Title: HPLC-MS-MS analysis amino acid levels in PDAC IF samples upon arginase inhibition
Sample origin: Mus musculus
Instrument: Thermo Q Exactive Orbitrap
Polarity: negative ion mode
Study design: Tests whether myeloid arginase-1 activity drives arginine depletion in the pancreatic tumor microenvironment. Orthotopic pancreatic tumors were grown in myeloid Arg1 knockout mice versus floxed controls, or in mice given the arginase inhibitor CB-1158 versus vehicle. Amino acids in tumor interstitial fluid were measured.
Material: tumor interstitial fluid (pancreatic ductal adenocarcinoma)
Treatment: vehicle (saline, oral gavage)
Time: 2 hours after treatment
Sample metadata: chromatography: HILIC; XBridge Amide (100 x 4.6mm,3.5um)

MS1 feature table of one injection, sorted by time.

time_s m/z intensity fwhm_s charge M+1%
8 119.0351 3.3e6 15 - -
8 134.8948 2.8e6 7 - -
8 88.0407 1.1e6 6 - -
9 61.9883 1.9e6 29 - -
11 60.0172 2.3e6 9 - -
12 61.0180 2.0e6 8 - -
16 88.0407 1.1e6 8 - -
17 155.0019 1.3e6 77 - -
22 60.0171 2.6e6 15 - -
26 65.0145 4.2e6 37 - -
28 89.0247 4.8e6 6 - -
28 116.9287 9.9e5 72 - -
29 134.8948 3.2e6 23 - -
31 89.0247 4.2e6 6 - -
35 61.0180 2.0e6 28 - -
42 60.0171 2.5e6 20 1 2
43 61.9883 9.1e5 34 - -
45 134.8948 3.3e6 20 - -
48 89.0247 4.7e6 9 - -
49 88.0407 1.1e6 31 - -
51 119.0351 3.5e6 38 - -
51 128.0355 1.4e6 38 - -
55 134.8948 3.0e6 11 - -
57 119.0351 3.5e6 34 - -
63 60.0171 2.5e6 14 - -
66 89.0247 4.7e6 46 - -
66 65.0145 4.5e6 12 - -
68 128.0355 1.4e6 17 - -
74 134.8948 2.8e6 23 - -
77 61.0180 2.0e6 17 - -
77 88.0407 1.2e6 34 - -
78 89.0248 4.4e6 8 - -
80 128.0355 1.4e6 17 - -
88 65.0145 4.0e6 35 - -
89 134.8948 2.5e6 8 - -
92 89.0247 4.6e6 31 - -
94 155.0019 1.2e6 23 - -
103 128.0355 1.5e6 26 - -
106 134.8948 2.3e6 8 - -
107 60.0171 2.6e6 37 - -
107 88.0407 1.1e6 11 - -
109 119.0350 3.6e6 26 - -
111 65.0145 4.5e6 23 - -
120 134.8948 2.8e6 14 - -
124 60.0171 2.5e6 8 - -
126 128.0355 1.4e6 28 - -
128 119.0350 3.6e6 28 - -
134 134.8948 2.7e6 15 - -
134 155.0019 1.3e6 54 - -
137 89.0247 4.5e6 28 - -
140 61.0180 2.1e6 23 - -
146 65.0145 3.8e6 15 - -
147 61.0181 2.0e6 9 - -
157 65.0145 3.7e6 8 - -
157 88.0407 1.1e6 35 - -
158 134.8948 3.1e6 25 - -
161 89.0247 4.4e6 12 - -
164 65.0145 3.6e6 20 - -
167 65.0145 3.5e6 9 - -
169 60.0172 2.4e6 6 1 2
172 89.0247 4.4e6 38 - -
177 134.8948 4.0e6 17 - -
178 128.0355 1.5e6 40 - -
189 250.1450 2.2e6 11 1 13
191 134.8948 4.6e6 12 - -
191 119.0351 3.6e6 12 - -
191 465.3050 2.0e6 9 1 26
191 321.2110 9.4e5 22 - -
192 239.0598 3.9e6 12 - -
192 165.0410 2.9e6 15 1 3
192 421.2271 2.6e6 10 1 20
192 313.0788 2.1e6 13 - -
192 231.1755 1.8e6 15 1 15
192 155.0019 1.4e6 109 - -
192 395.2458 1.2e6 19 1 26
193 293.1794 8.8e6 19 - -
193 337.2059 1.9e6 20 1 16
195 61.0180 2.7e6 10 - -
195 136.8919 1.8e6 52 - -
196 65.0145 4.1e6 44 - -
198 60.0170 4.9e6 10 - -
201 473.3844 2.0e6 11 1 28
202 265.1480 5.6e7 14 1 12
202 325.1846 5.5e7 11 1 17
202 339.2004 1.6e7 14 1 20
202 309.1744 8.2e6 16 1 15
202 445.3539 4.6e6 11 1 23
202 279.1638 1.8e6 17 1 19
203 305.2158 1.4e8 11 1 17
203 311.1689 7.2e7 10 1 18
203 319.2316 4.3e7 10 1 17
203 297.1532 3.2e7 10 1 17
203 400.3075 2.5e7 15 1 22
203 79.9565 7.2e6 6 - -
203 353.2007 4.8e6 13 1 19
203 116.9285 2.7e6 18 - -
203 104.3324 2.2e6 8 - -
203 397.2270 2.0e6 10 1 13
203 199.0073 1.7e6 11 1 9
203 294.1827 1.3e6 19 1 10
203 417.5592 1.2e6 11 - -
203 418.3491 1.2e6 14 - -
203 307.1954 1.1e6 22 1 26
203 421.3101 1.1e6 17 1 26
203 323.1688 1.0e6 8 1 30
205 417.3226 9.1e8 14 1 25
205 291.2000 2.2e8 11 1 16
205 393.2782 1.2e8 18 1 22
205 403.3072 6.1e6 14 1 20
205 434.2666 5.0e6 11 1 27
205 415.3075 4.0e6 14 1 26
205 283.1106 1.7e6 11 1 13
205 367.3594 1.5e6 11 1 24
205 417.0960 1.4e6 10 1 27
205 417.0103 1.3e6 18 1 31
205 309.1538 9.5e5 11 - -
205 60.0180 8.7e5 8 - -
206 277.1845 2.6e8 11 1 15
206 374.2458 2.8e6 11 1 20
206 321.0444 1.4e6 11 1 15
206 417.0905 1.4e6 17 3 66
206 187.0072 1.1e6 10 - -
206 339.3268 9.1e5 11 1 30
206 365.3434 8.9e5 8 1 32
208 389.2914 1.2e8 14 1 23
208 188.9865 1.6e7 13 1 7
208 372.2764 3.7e6 14 1 21
208 417.3458 3.3e6 14 - -
208 410.2221 1.9e6 15 1 21
209 473.2183 1.8e7 14 1 28
209 431.3021 5.0e6 13 1 30
209 331.2646 5.0e6 11 1 23
209 311.2957 1.9e6 13 1 23
209 79.9553 1.3e6 14 - -
210 327.2333 1.4e7 11 1 23
210 449.1737 4.8e6 13 1 28
210 407.2573 2.9e6 13 1 20
210 367.2437 2.7e6 18 - -
210 329.2488 2.4e6 13 1 24
210 433.3175 2.2e6 11 1 36
210 366.2500 1.9e6 18 - -
210 309.2801 1.9e6 13 1 26
210 205.1599 9.3e5 35 1 25
212 283.2643 1.3e8 14 1 19
212 172.9915 5.2e7 11 1 6
212 305.2486 4.4e6 10 1 21
212 307.2643 2.6e6 11 1 21
212 409.2736 1.7e6 11 1 27
212 217.0526 1.3e6 10 - -
213 303.2332 8.1e7 13 1 22
213 61.9882 1.3e6 25 - -
213 467.3154 1.2e6 10 - -
215 279.2331 8.7e7 13 1 19
215 281.2487 6.0e7 13 1 19
215 365.2470 9.0e6 17 - -
215 421.1556 7.8e6 10 1 23
215 445.2002 3.1e6 10 1 22
215 269.2486 2.2e6 14 1 15
215 153.0194 1.8e6 15 1 7
215 445.1868 1.6e6 14 1 28
215 343.2856 1.0e6 11 1 23
215 283.2807 9.0e5 11 - -
216 255.2330 2.4e8 13 1 17
216 277.2173 5.5e6 13 1 18
216 315.2543 2.4e6 13 1 22
216 301.2176 9.8e5 14 1 24
219 253.2175 1.9e7 13 1 14
220 241.2174 3.0e6 11 1 15
220 251.2019 1.5e6 10 1 16
220 242.0131 1.2e6 8 - -
220 347.2594 1.2e6 11 1 26
220 337.2365 1.1e6 13 1 17
222 227.2018 1.0e7 10 1 14
222 212.0025 5.1e6 8 1 7
222 343.2283 3.2e6 10 1 23
222 271.2279 2.9e6 15 1 16
222 249.1862 2.2e6 10 1 19
222 353.2104 1.8e6 13 1 20
223 60.0171 5.1e6 24 - -
223 225.1861 4.3e6 10 1 16
223 355.2049 2.2e6 7 1 24
223 128.0354 1.8e6 49 - -
223 321.2438 1.2e6 10 1 23
224 319.2282 2.1e7 9 1 20
224 144.0456 1.8e7 7 1 8
224 89.0247 4.9e6 6 - -
224 119.0350 3.6e6 24 - -
224 61.0180 2.7e6 50 - -
226 223.1705 4.6e6 9 1 15
226 121.0296 4.6e6 15 1 6
226 65.0145 3.3e6 12 - -
226 299.2594 1.3e6 10 1 20
227 60.0171 4.4e6 7 - -
227 199.1705 2.2e6 9 1 12
227 297.2436 2.2e6 15 1 18
227 293.2122 1.6e6 11 1 16
227 401.0412 1.2e6 11 1 14
227 305.1607 9.7e5 12 1 14
229 295.2280 5.1e6 12 1 18
230 269.2123 1.9e6 12 1 15
232 197.1548 1.4e6 16 1 13
233 267.1966 3.3e6 7 1 14
233 112.9857 2.9e6 9 1 2
235 65.0145 3.5e6 10 - -
236 279.1968 8.8e6 9 1 17
236 119.0350 3.9e6 15 - -
236 243.1966 2.3e6 9 1 12
236 195.1392 1.7e6 10 1 12
238 241.1810 1.1e7 9 1 15
239 207.0123 1.4e6 8 1 10
239 171.1393 1.0e6 8 1 11
241 239.1654 1.6e7 8 1 15
241 65.0145 3.2e6 16 - -
241 450.3592 1.4e6 7 1 30
242 169.1236 1.7e6 7 1 10
242 422.3280 1.5e6 7 1 26
243 385.2002 2.8e7 7 1 17
243 215.1654 3.5e6 7 1 11
243 237.1498 1.5e6 7 1 13
243 157.1235 1.4e6 9 1 9
245 213.1498 5.3e6 7 1 11
245 187.1342 2.1e6 7 1 9
245 351.2183 2.0e6 7 1 16
245 165.0923 1.4e6 6 1 10
245 239.0327 1.2e6 13 1 8
245 214.9883 9.7e5 11 1 5
245 137.0246 9.2e5 10 1 6
249 217.0031 5.5e6 23 1 6
250 61.9883 1.5e6 6 - -
250 172.9916 1.3e6 16 1 5
253 65.0145 3.0e6 12 - -
255 89.0247 8.1e6 27 - -
261 126.9051 1.2e7 39 - -
262 89.0247 8.0e6 17 - -
262 119.0350 3.8e6 48 - -
262 128.0354 1.8e6 48 - -
262 88.0407 1.3e6 69 - -
263 60.0171 3.3e6 6 - -
266 61.9883 4.9e6 6 - -
271 129.0558 7.2e6 36 1 6
271 134.8948 3.0e6 9 - -
277 155.0019 1.3e6 16 - -
279 61.0180 2.4e6 20 - -
282 254.9818 4.2e6 32 1 6
282 209.9491 1.3e6 28 1 11
284 300.9217 9.4e5 13 1 6
285 134.8948 5.6e6 16 - -
287 61.9883 7.2e6 20 - -
287 60.0172 3.6e6 9 - -
290 61.9883 6.2e6 6 - -
293 134.8948 6.2e6 6 - -
294 65.0145 3.5e6 7 - -
295 60.0171 3.5e6 9 - -
295 61.0180 2.4e6 46 - -
295 128.0354 1.7e6 9 - -
297 89.0247 4.8e6 6 - -
297 119.0350 3.9e6 45 - -
300 134.8948 8.6e6 16 - -
300 236.0048 5.6e6 29 1 6
300 136.8919 2.9e6 34 - -
300 135.8949 9.6e5 34 1 5
306 162.9400 9.8e5 15 - -
307 146.9661 2.5e6 57 - -
309 135.9210 9.6e5 13 - -
310 61.9883 8.6e6 19 - -
310 116.9286 2.8e6 7 - -
310 155.0019 2.5e6 23 - -
310 119.9471 9.8e5 12 - -
313 208.9860 2.0e7 9 1 6
313 108.9020 1.6e6 9 - -
313 116.9726 1.5e6 9 - -
313 132.9466 1.5e6 9 1 2
313 110.8991 1.1e6 9 - -
313 92.9280 9.0e5 9 - -
314 233.0304 9.7e6 10 1 8
314 129.0195 5.8e6 10 1 5
314 116.9286 5.4e6 4 - -
314 155.0019 3.4e6 4 1 2
314 128.0355 1.8e6 36 - -
314 112.0517 1.0e6 16 - -
314 173.0093 9.7e5 10 1 6
314 119.0171 9.0e5 10 - -
316 65.0145 3.8e6 16 - -
316 416.0226 1.8e6 20 1 8
316 267.1965 9.3e5 6 - -
317 129.0558 1.5e8 6 1 7
317 385.2002 6.1e7 7 1 17
317 248.0800 1.5e7 6 2 25
317 239.1654 9.2e6 6 1 14
317 213.1498 6.4e6 7 1 12
317 241.1810 5.4e6 6 1 14
317 215.1653 3.8e6 7 1 10
317 303.0724 3.1e6 6 1 12
317 202.0511 2.2e6 6 - -
317 265.0749 2.1e6 6 1 8
317 188.9517 2.0e6 6 - -
317 255.0880 1.4e6 6 - -
317 237.1497 1.2e6 7 1 14
317 199.0906 1.1e6 4 - -
317 236.0785 1.1e6 6 - -
317 243.1966 9.4e5 6 - -
319 187.1342 6.5e6 6 1 10
319 351.2182 4.4e6 7 1 19
319 229.0579 2.7e6 7 - -
319 165.0923 1.7e6 7 1 12
319 422.3281 1.7e6 6 1 29
319 185.1185 1.5e6 6 1 10
319 190.9488 1.2e6 6 - -
319 450.3593 1.2e6 6 1 26
319 297.1346 1.1e6 6 1 15
319 357.1559 9.9e5 6 1 20
323 133.9919 4.9e6 9 1 2
323 65.0145 3.0e6 4 - -
323 171.1029 1.2e6 13 1 7
324 135.0123 2.4e7 9 1 4
324 285.1821 7.1e6 8 1 14
326 261.1376 7.8e6 10 1 12
326 60.0171 3.7e6 11 - -
326 309.0288 1.2e6 8 1 11
327 65.0145 3.2e6 10 - -
331 89.0247 4.4e6 6 - -
333 115.0402 1.0e7 14 1 6
333 289.0566 1.8e6 14 1 10
333 149.0609 1.6e6 13 1 9
336 89.0247 4.4e6 6 - -
336 242.1763 2.1e6 12 1 11
337 125.0358 9.0e6 13 1 5
337 135.0453 8.0e6 13 1 8
337 374.2222 3.0e6 12 1 16
337 65.0145 3.0e6 4 - -
337 188.0719 1.6e6 12 1 10
343 89.0247 4.8e6 13 - -
344 159.1028 2.8e6 12 1 8
344 383.2445 1.5e6 12 1 23
349 436.2840 1.0e6 7 1 21
350 78.9191 1.2e6 9 - -
352 487.3060 7.9e6 9 1 27
352 60.0171 3.7e6 4 - -
352 61.0180 2.4e6 22 - -
353 65.0145 3.2e6 39 - -
353 80.9171 2.6e6 4 - -
356 78.9192 5.8e6 6 - -
356 277.0599 5.7e6 11 1 10
356 241.0832 3.2e6 10 1 9
356 61.0180 2.4e6 7 - -
356 301.1044 2.4e6 10 1 11
357 121.0296 2.8e6 12 1 6
359 321.0096 5.4e6 10 1 10
359 61.0180 2.4e6 53 - -
360 80.9171 1.0e7 7 - -
360 78.9192 9.9e6 6 - -
362 111.0200 6.6e7 12 1 5
362 89.0247 7.3e6 27 - -
363 80.9171 1.4e7 9 - -
363 78.9191 1.3e7 10 - -
365 252.9355 9.0e6 14 1 6
366 131.0714 1.1e6 13 - -
368 270.9459 1.3e6 12 1 6
370 465.1666 1.7e7 7 1 17
370 306.9937 2.9e6 7 1 9
370 134.8948 2.0e6 6 - -
372 369.2288 1.5e6 8 1 22
372 202.1087 1.2e6 7 1 8
372 206.0824 1.1e6 7 1 9
373 227.0674 2.0e6 8 1 8
373 287.0886 1.1e6 8 1 11
375 263.0440 9.4e6 9 1 8
376 89.0248 9.3e6 10 - -
376 61.9883 1.6e6 7 - -
376 87.0090 1.5e6 4 - -
377 88.0407 1.3e6 114 - -
380 117.0558 1.8e7 9 1 5
380 60.0172 3.3e6 7 - -
380 291.0722 1.6e6 11 1 12
382 131.0715 3.0e6 7 1 5
382 61.9883 2.9e6 9 - -
382 172.0982 1.1e6 9 1 8
383 87.0090 5.5e7 7 1 3
383 178.0512 3.9e6 9 1 9
383 130.0874 2.8e6 209 - -
385 261.0252 1.6e7 10 1 9
385 119.0350 4.0e6 53 - -
385 60.0171 3.9e6 10 - -
385 133.0506 1.2e6 9 1 5
386 208.9860 3.1e7 27 1 6
386 142.9987 2.3e7 17 1 5
386 173.0093 2.0e7 17 1 6
386 279.0359 1.2e7 9 1 9
386 111.0088 3.3e6 7 1 5
386 191.0199 2.3e6 25 1 5
386 278.0519 1.8e6 9 1 9
387 89.0247 1.2e7 14 - -
387 226.0126 6.2e6 22 - -
387 228.0093 1.9e6 22 1 7
387 85.0299 1.7e6 16 1 4
389 99.0087 6.6e6 16 1 4
389 129.0195 6.4e6 20 1 6
389 112.9881 1.8e6 17 1 5
392 190.0359 2.0e6 16 1 7
393 217.0031 4.8e6 49 - -
